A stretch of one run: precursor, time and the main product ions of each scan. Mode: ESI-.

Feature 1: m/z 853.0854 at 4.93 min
strong (>30%): 853.0887 218.9728
medium (5-30%): 717.3820 213.0144

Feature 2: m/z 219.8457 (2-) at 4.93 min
strong (>30%): 219.8455 160.8416
weak (<5%): 202.8867 201.8345 184.8764 129.8666 125.8723

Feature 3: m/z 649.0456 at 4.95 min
strong (>30%): 649.0463
medium (5-30%): 435.0232
weak (<5%): 629.0409 580.0500 387.0248 367.0182 347.0107 213.0148

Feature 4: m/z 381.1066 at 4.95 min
strong (>30%): 381.1027 126.8802
medium (5-30%): 125.8725 99.9250 96.9592
weak (<5%): 360.9893 340.9786 255.2309 240.0636 208.0735 157.8622 154.0522 100.9244 60.9264

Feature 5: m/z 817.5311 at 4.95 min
strong (>30%): 817.5355 303.2336
medium (5-30%): 335.0952 220.7467 186.7927 162.0877

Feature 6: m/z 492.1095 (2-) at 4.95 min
strong (>30%): 456.1320 419.1648 383.1038 381.1056 220.8529 215.3057 162.8389 127.8694
medium (5-30%): 215.2790 202.8884 202.8428 129.8664 125.8728 60.8485

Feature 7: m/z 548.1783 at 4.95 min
strong (>30%): 475.1483 125.8725
medium (5-30%): 283.2652 215.2690 168.8914 157.8622 155.8835 141.8676 126.8803
weak (<5%): 548.1802 162.8379 78.9581

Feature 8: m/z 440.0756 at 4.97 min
strong (>30%): 160.8416
medium (5-30%): 440.0753
weak (<5%): 405.1065

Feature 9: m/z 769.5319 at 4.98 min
strong (>30%): 769.5315 255.2333
medium (5-30%): 513.2890 215.8808 215.8550
weak (<5%): 753.5936 688.7741 300.1957 60.9563

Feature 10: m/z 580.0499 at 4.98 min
strong (>30%): 580.0502
medium (5-30%): 367.0352
weak (<5%): 560.0444 559.0369 471.0237 219.0075 78.9580

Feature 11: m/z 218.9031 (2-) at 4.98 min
strong (>30%): 160.8417
medium (5-30%): 201.8350 198.9996 198.9816 190.9918 178.9924 175.0371 174.9895 170.9865 129.8662
weak (<5%): 202.8869 179.0101 135.0235 132.9903

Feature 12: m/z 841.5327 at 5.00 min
strong (>30%): 841.5289 327.2329 215.0642 215.0376
medium (5-30%): 513.2896 283.2443 175.7868 96.9590 60.9292

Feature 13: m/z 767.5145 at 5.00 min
strong (>30%): 767.5137 253.2171
medium (5-30%): 703.0508 675.4341 605.3243 255.2334 205.0293 154.1816 60.9261

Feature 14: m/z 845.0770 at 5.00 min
strong (>30%): 845.0737 702.6658 570.1548 485.0479 415.8300 330.8319 301.7079 90.8823 60.9270

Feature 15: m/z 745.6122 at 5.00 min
strong (>30%): 702.7368 376.7722 355.3194 95.9019 60.9236 60.9204 56.0070
medium (5-30%): 154.0871

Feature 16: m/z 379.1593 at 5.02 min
strong (>30%): 379.1626 116.9276 99.9249
medium (5-30%): 358.9972 338.9926 318.9832 301.7096 290.9882 271.0017 124.8852 115.9200 100.9328 84.9377 60.9255

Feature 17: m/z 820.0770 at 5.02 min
strong (>30%): 820.0715 218.9944
medium (5-30%): 789.1534 698.2130 219.0202 170.0224 68.9809

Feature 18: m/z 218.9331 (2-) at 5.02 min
strong (>30%): 160.8416
medium (5-30%): 202.8870 201.8790 201.8347 199.0004 198.9816 190.9921 178.9921 174.9898 170.9867 158.8926 132.9896 129.8664 60.5785

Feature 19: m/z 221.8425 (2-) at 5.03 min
strong (>30%): 221.8424 162.8385
weak (<5%): 204.8837 203.8318 176.8362

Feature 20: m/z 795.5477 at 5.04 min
strong (>30%): 795.5479 281.2491
medium (5-30%): 513.2883 96.9594

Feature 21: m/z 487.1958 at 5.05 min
strong (>30%): 414.1660 125.8725
medium (5-30%): 487.1893 259.1060 168.8916 157.8622 155.8831 126.8804 73.0398

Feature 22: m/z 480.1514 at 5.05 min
strong (>30%): 407.1222 283.2648 125.8725
medium (5-30%): 196.0379 168.8905 157.8626 155.8834 126.8803
weak (<5%): 480.1514 78.9581

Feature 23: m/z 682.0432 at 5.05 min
strong (>30%): 682.0424 453.0333 213.0140
medium (5-30%): 650.0525 564.1202 471.2294 452.9665 239.0105 218.1316 218.1057 143.0109 74.8936
weak (<5%): 492.9420 190.8185

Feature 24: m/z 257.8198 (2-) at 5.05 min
strong (>30%): 221.8425 219.8455

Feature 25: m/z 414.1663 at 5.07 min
strong (>30%): 414.1660 126.8803
medium (5-30%): 160.8414 125.8724
weak (<5%): 288.2920 216.1002 157.8628

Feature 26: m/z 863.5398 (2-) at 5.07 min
strong (>30%): 845.5098 701.8474 701.7279 435.0190 245.0717 170.1641 125.2532
medium (5-30%): 1278.0105 144.3648

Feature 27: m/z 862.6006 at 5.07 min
strong (>30%): 219.0821 213.0127
medium (5-30%): 368.6974 285.1477 176.8689 146.0564 120.9808 116.1004 84.9441 71.0508

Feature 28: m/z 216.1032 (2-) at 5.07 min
strong (>30%): 125.8724
medium (5-30%): 219.0751 172.9928 157.8626 126.8809
weak (<5%): 170.8705 145.0267

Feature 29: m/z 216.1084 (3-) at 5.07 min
strong (>30%): 125.8725
medium (5-30%): 219.0640 172.9924 157.8627
weak (<5%): 170.8703 145.0261 126.8799

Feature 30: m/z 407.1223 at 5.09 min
strong (>30%): 407.1221 126.8803
medium (5-30%): 125.8725
weak (<5%): 367.0222 281.2492 157.8626

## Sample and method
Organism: Danio rerio
Acquired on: Thermo Q Exactive HF-X Orbitrap
Study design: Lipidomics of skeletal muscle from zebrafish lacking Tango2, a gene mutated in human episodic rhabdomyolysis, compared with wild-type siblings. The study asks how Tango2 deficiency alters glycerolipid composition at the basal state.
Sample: time: 4 weeks; material: muscle; method: reversed phase C18, positive/negative switching, lipidomics; genotype: tango2 mutant; chromatography: Reversed phase; ACQUITY UPLC BEH C18 (100 x 2.1mm,1.7um)
Project: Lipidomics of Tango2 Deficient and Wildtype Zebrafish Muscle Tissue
